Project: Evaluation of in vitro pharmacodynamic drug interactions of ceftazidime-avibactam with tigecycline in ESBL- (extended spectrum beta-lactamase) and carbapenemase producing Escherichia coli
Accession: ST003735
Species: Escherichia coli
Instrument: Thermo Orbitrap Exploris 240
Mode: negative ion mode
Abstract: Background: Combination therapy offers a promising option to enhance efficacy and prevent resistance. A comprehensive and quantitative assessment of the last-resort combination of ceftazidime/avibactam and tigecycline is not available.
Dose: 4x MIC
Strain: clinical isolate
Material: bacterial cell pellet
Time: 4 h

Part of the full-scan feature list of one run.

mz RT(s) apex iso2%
68.014 4 7.0e5 -
119.036 4 8.0e4 -
61.018 5 2.1e6 -
131.036 6 6.2e5 -
171.832 6 1.4e5 -
61.018 6 2.0e6 -
65.015 8 1.4e6 -
121.030 8 6.8e4 -
61.018 9 1.9e6 -
145.052 9 7.0e5 -
124.052 9 6.3e5 -
148.052 9 2.4e5 -
90.010 9 1.3e5 -
104.026 9 1.2e5 -
107.038 9 1.0e5 -
116.929 12 5.3e5 -
101.061 13 6.1e5 -
171.832 13 1.4e5 -
61.018 14 1.9e6 -
66.010 14 3.2e5 -
90.010 14 2.8e5 -
117.021 14 1.0e5 -
60.017 15 1.0e5 -
145.052 17 7.8e5 -
130.041 17 4.7e5 -
131.036 17 3.4e5 -
105.046 17 2.7e5 -
146.073 17 1.3e5 -
104.026 17 1.3e5 -
108.020 17 1.1e5 -
107.038 17 1.0e5 -
61.018 19 1.9e6 -
171.832 19 1.7e5 -
61.018 21 2.0e6 -
109.041 21 9.7e5 -
114.936 22 1.1e5 -
163.908 22 1.1e5 -
136.863 22 7.4e4 -
61.018 23 2.0e6 -
90.010 23 3.5e5 -
117.021 23 8.5e4 -
121.030 23 7.1e4 -
237.090 24 1.4e5 -
109.041 24 1.6e6 -
107.036 24 1.4e6 -
91.030 24 1.3e6 -
145.052 24 1.1e6 -
132.057 24 9.3e5 -
124.052 24 8.3e5 -
92.025 24 6.9e5 -
130.041 24 6.8e5 5
157.052 24 6.4e5 -
120.057 24 6.1e5 -
186.079 24 5.8e5 -
133.052 24 5.6e5 -
159.068 24 5.5e5 -
118.041 24 5.5e5 -
105.046 24 4.3e5 -
82.030 24 4.2e5 -
198.079 24 3.6e5 -
123.057 24 3.5e5 -
148.052 24 3.4e5 -
147.068 24 3.4e5 -
134.036 24 3.2e5 -
136.052 24 3.1e5 -
150.067 24 2.9e5 -
138.067 24 2.6e5 -
213.090 24 2.6e5 -
144.057 24 2.3e5 -
96.057 24 2.2e5 -
161.083 24 2.2e5 -
189.078 24 2.1e5 -
107.025 24 2.1e5 -
104.026 24 2.1e5 -
185.083 24 1.8e5 -
149.047 24 1.5e5 -
188.094 24 1.4e5 -
216.089 24 1.3e5 -
196.063 24 1.2e5 -
169.052 24 1.1e5 -
252.101 24 1.1e5 -
239.105 24 1.0e5 -
228.089 24 1.0e5 -
227.105 24 9.6e4 -
142.041 24 8.3e4 -
155.037 24 7.9e4 -
251.105 24 7.7e4 -
200.058 24 7.0e4 -
255.100 24 6.9e4 -
61.018 25 1.9e6 -
121.030 26 7.2e4 -
66.010 28 4.7e5 -
90.010 28 3.2e5 -
117.021 28 1.0e5 -
114.936 28 9.5e4 -
68.014 28 6.1e5 -
65.999 28 3.3e5 -
108.020 28 1.4e5 -
136.863 28 7.4e4 -
60.018 29 1.1e5 -
106.026 29 7.1e4 -
121.030 29 6.9e4 -
61.018 30 2.1e6 -
165.020 30 9.5e4 -
90.010 31 3.3e5 -
120.020 31 9.5e4 -
120.057 32 6.1e5 -
131.036 32 5.4e5 -
110.036 32 2.9e5 -
134.073 32 2.4e5 -
146.073 32 2.0e5 -
108.057 32 1.7e5 -
99.020 32 1.4e5 -
121.041 32 1.1e5 -
134.060 32 9.8e4 -
125.036 32 8.4e4 -
158.073 32 8.1e4 -
117.021 32 7.8e4 -
110.044 32 7.4e4 -
133.060 32 7.2e4 -
61.018 34 2.0e6 -
171.832 35 1.7e5 -
145.052 36 6.3e5 -
66.010 36 5.6e5 -
90.010 36 4.4e5 -
108.020 36 1.8e5 -
69.009 36 1.5e5 -
93.010 36 1.3e5 -
66.018 36 1.2e5 -
117.021 36 1.1e5 -
94.005 36 7.1e4 -
107.036 38 9.7e5 -
171.068 40 1.5e6 -
213.090 40 7.2e5 -
198.079 40 7.2e5 -
225.090 40 6.1e5 -
210.079 40 4.9e5 -
200.094 40 4.5e5 -
184.063 40 4.3e5 -
237.090 40 3.8e5 -
196.063 40 2.9e5 -
211.074 40 2.5e5 -
205.073 40 2.5e5 -
187.063 40 2.5e5 -
202.074 40 2.4e5 -
251.105 40 2.2e5 -
243.100 40 2.2e5 -
170.047 40 2.2e5 -
214.074 40 2.1e5 -
197.083 40 1.8e5 -
223.074 40 1.8e5 -
182.047 40 1.7e5 -
201.078 40 1.6e5 -
278.116 40 1.6e5 -
264.100 40 1.6e5 -
155.037 40 1.5e5 -
188.058 40 1.5e5 -
191.094 40 1.4e5 -
195.068 40 1.3e5 -
170.073 40 1.2e5 -
218.105 40 1.2e5 -
249.090 40 1.1e5 -
199.099 40 9.0e4 -
254.116 40 8.1e4 -
190.062 40 7.3e4 -
185.047 40 7.1e4 -
241.121 40 7.1e4 -
109.041 40 1.1e6 -
186.079 40 9.6e5 -
159.068 40 7.9e5 -
157.052 40 7.7e5 -
172.063 40 6.2e5 -
132.057 40 5.6e5 -
173.083 40 5.1e5 -
163.063 40 4.6e5 -
212.094 40 4.2e5 -
120.057 40 3.9e5 -
175.063 40 3.8e5 -
185.083 40 3.7e5 -
148.052 40 3.4e5 -
161.083 40 3.1e5 -
177.078 40 3.0e5 -
239.105 40 2.8e5 -
147.068 40 2.8e5 -
105.046 40 2.6e5 -
216.089 40 2.6e5 -
252.101 40 2.5e5 -
266.116 40 1.9e5 -
144.057 40 1.8e5 -
173.047 40 1.7e5 -
160.052 40 1.6e5 -
255.100 40 1.5e5 -
485.069 40 1.2e5 -
230.105 40 1.1e5 -
282.111 40 9.8e4 -
164.047 40 9.7e4 -
269.116 40 9.0e4 -
191.058 40 7.3e4 -
637.535 41 1.0e6 14
726.559 41 4.6e5 -
625.505 41 3.2e5 -
581.527 41 3.1e5 -
163.908 41 2.9e5 -
194.974 41 2.6e5 -
653.537 41 2.4e5 -
549.525 41 2.2e5 -
697.556 41 2.1e5 -
228.089 41 2.0e5 -
513.489 41 1.8e5 -
651.520 41 1.8e5 -
598.516 41 1.7e5 -
555.536 41 1.6e5 -
641.090 41 1.2e5 -
104.026 41 1.2e5 -
81.046 41 1.2e5 -
679.551 41 1.0e5 -
204.935 41 9.2e4 -
187.099 41 9.2e4 -
597.583 41 8.8e4 -
493.499 41 1.8e6 -
165.041 41 1.5e6 -
727.566 41 1.5e6 17
491.484 41 1.4e6 -
535.546 41 1.3e6 -
313.079 41 1.1e6 -
507.515 41 9.6e5 -
577.593 41 7.6e5 -
567.511 41 7.0e5 31
533.530 41 6.9e5 -
310.275 41 6.5e5 -
701.530 41 6.5e5 19
366.338 41 5.8e5 -
549.562 41 5.8e5 -
575.577 41 4.9e5 -
435.421 41 3.9e5 -
485.421 41 3.0e5 -
617.624 41 2.8e5 -
651.605 41 2.6e5 -
489.278 41 2.6e5 -
351.233 41 2.4e5 -
715.546 41 2.2e5 -
477.468 41 2.2e5 -
401.364 41 2.1e5 -
412.380 41 2.0e5 -
314.078 41 2.0e5 -
519.515 41 1.8e5 -
501.417 41 1.7e5 -
313.286 41 1.6e5 -
505.499 41 1.6e5 -
441.395 41 1.5e5 -
443.248 41 1.5e5 -
591.572 41 1.3e5 -
136.863 41 1.3e5 -
324.291 41 1.3e5 -
338.307 41 1.2e5 -
772.513 41 1.2e5 -
352.323 41 1.1e5 -
449.437 42 1.6e6 -
423.421 42 1.6e6 -
419.230 42 1.4e6 -
465.468 42 1.4e6 -
351.327 42 8.4e5 -
428.375 42 5.8e5 -
619.640 42 4.9e5 -
396.219 42 4.7e5 -
395.390 42 4.6e5 -
393.375 42 4.5e5 -
379.359 42 3.9e5 -
401.328 42 3.7e5 -
465.432 42 3.7e5 -
189.078 42 3.6e5 -
591.609 42 3.4e5 -
437.437 42 3.2e5 -
507.478 42 2.9e5 -
471.442 42 2.7e5 -
571.497 42 2.7e5 29
479.484 42 2.7e5 -
188.094 42 2.6e5 -
443.374 42 2.5e5 -
162.067 42 2.5e5 -
633.655 42 2.5e5 -
169.052 42 2.3e5 -
463.452 42 2.2e5 -
609.558 42 2.1e5 -
429.395 42 2.0e5 -
386.328 42 2.0e5 -
442.391 42 1.9e5 -
483.406 42 1.8e5 -
343.322 42 1.7e5 -
414.359 42 1.7e5 -
499.401 42 1.6e5 -
443.411 42 1.6e5 -
158.073 42 1.4e5 -
455.374 42 1.4e5 -
525.489 42 1.2e5 -
547.546 42 9.8e4 -
370.333 42 9.7e4 -
124.052 43 9.0e5 -
417.323 43 8.7e5 -
242.176 43 6.9e5 -
403.235 43 6.6e5 -
406.235 43 6.0e5 -
423.385 43 5.3e5 -
118.041 43 5.3e5 -
372.313 43 5.3e5 -
415.307 43 5.1e5 -
421.406 43 4.2e5 -
661.686 43 3.2e5 -
359.317 43 3.0e5 -
219.176 43 2.8e5 -
357.302 43 2.7e5 -
375.312 43 2.1e5 -
410.203 43 1.9e5 -
385.333 43 1.8e5 -
426.359 43 1.7e5 -
429.359 43 1.3e5 -
521.530 43 1.3e5 -
209.155 43 1.1e5 -
250.145 43 1.9e6 -
420.251 43 1.6e6 -
248.166 43 1.5e6 -
453.395 43 1.3e6 -
247.171 43 6.5e5 -
408.206 43 5.6e5 -
317.140 43 4.5e5 -
320.162 43 3.8e5 -
419.284 43 2.3e5 -
453.236 43 2.0e5 -
413.328 43 2.0e5 -
399.348 43 1.7e5 -
315.076 43 1.7e5 -
381.232 44 1.5e6 -
221.155 44 1.3e6 -
337.312 44 1.2e6 -
321.211 44 9.8e5 -
353.343 44 8.8e5 -
349.242 44 8.8e5 -
408.214 44 8.6e5 -
389.291 44 8.0e5 -
437.241 44 5.2e5 -
489.325 44 4.2e5 -
417.251 44 3.6e5 -
381.248 44 3.5e5 -
317.270 44 3.1e5 -
171.832 44 3.0e5 -
425.364 44 3.0e5 -
417.212 44 2.5e5 -
343.286 44 2.1e5 -
497.421 44 1.5e5 -
223.029 44 2.1e6 -
293.180 44 2.0e6 -
337.206 44 1.9e6 -
309.280 44 1.6e6 -
353.216 44 1.5e6 -
379.253 44 1.4e6 -
295.264 44 1.3e6 -
658.516 44 1.0e6 -
656.500 44 8.7e5 -
565.520 44 7.7e5 -
169.834 44 6.8e5 -
700.436 44 6.7e5 -
254.140 44 5.9e5 -
167.144 44 5.3e5 -
714.452 44 5.1e5 -
345.229 44 4.8e5 -
224.028 44 4.1e5 -
70.816 44 3.2e5 -
295.166 44 2.9e5 -
259.228 44 2.8e5 -
365.237 44 2.8e5 -
387.276 44 2.7e5 -
395.354 44 2.5e5 -
397.333 44 2.3e5 -
410.222 45 2.0e6 27
377.237 45 1.4e6 -
193.087 45 1.3e6 -
309.174 45 1.3e6 -
249.150 45 1.1e6 -
539.505 45 1.1e6 -
134.895 45 8.3e5 -
381.338 45 7.2e5 -
628.469 45 6.2e5 -
487.310 45 5.9e5 -
426.217 45 5.5e5 -
567.536 45 5.4e5 -
225.150 45 5.2e5 -
70.313 45 5.0e5 -
191.108 45 4.3e5 -
461.294 45 4.2e5 -
287.186 45 3.1e5 -
388.225 45 2.6e5 -
412.344 45 2.4e5 -
301.238 45 2.1e5 -
403.307 45 1.9e5 -
553.520 45 1.8e5 -
319.231 46 1.7e6 -
351.221 46 1.6e6 -
630.485 46 1.4e6 -
353.307 46 7.9e5 -
120.901 46 7.2e5 -
